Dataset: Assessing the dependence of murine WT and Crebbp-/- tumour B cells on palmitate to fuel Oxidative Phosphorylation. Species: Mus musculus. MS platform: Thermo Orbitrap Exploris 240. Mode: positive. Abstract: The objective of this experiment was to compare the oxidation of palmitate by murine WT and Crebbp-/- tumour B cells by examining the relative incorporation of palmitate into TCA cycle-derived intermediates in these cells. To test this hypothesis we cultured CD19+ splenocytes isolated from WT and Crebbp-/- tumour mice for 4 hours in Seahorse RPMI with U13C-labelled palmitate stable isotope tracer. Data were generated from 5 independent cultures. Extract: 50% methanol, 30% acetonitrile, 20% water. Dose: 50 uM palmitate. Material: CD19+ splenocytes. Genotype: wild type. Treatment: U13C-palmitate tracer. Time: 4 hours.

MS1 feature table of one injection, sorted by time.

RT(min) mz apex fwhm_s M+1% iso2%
4.05 612.182 8.8e4 198 - -
4.05 240.103 8.3e4 16 - -
4.05 688.293 8.3e4 8 - -
4.05 104.107 6.7e4 56 - -
4.07 88.076 2.9e5 308 - -
4.07 409.212 2.9e5 17 - -
4.07 683.264 2.8e5 18 33 16
4.07 172.153 5.1e4 135 - -
4.07 285.185 4.7e4 113 - -
4.08 710.275 1.6e5 10 33 -
4.08 577.720 5.4e4 16 - -
4.10 277.062 1.7e5 17 - -
4.10 240.106 7.6e4 15 - -
4.10 439.186 5.9e4 12 - -
4.10 459.172 5.9e4 10 - -
4.10 494.158 5.1e4 23 - -
4.11 186.124 5.5e5 43 - -
4.11 417.198 1.7e5 18 25 -
4.11 112.051 1.1e5 14 - -
4.13 239.201 5.9e4 28 - -
4.14 262.165 1.2e5 21 - -
4.17 370.201 7.6e4 18 - -
4.19 103.087 8.6e5 4 - -
4.19 101.071 2.4e5 4 - -
4.19 72.081 4.7e4 30 - -
4.19 338.342 4.6e4 84 - -
4.21 98.071 6.0e5 3 - -
4.21 124.087 2.4e5 9 - -
4.21 76.076 7.0e4 16 - -
4.21 130.050 6.0e4 17 - -
4.25 243.134 4.6e4 24 - -
4.25 181.097 4.5e4 40 - -
4.27 118.086 7.2e5 6 - -
4.27 98.071 6.8e5 5 - -
4.27 101.071 2.9e5 4 - -
4.27 514.312 1.3e5 12 - -
4.30 194.085 9.3e5 49 - -
4.30 194.118 8.1e5 15 - -
4.30 283.263 5.0e4 70 - -
4.30 229.180 4.6e4 23 - -
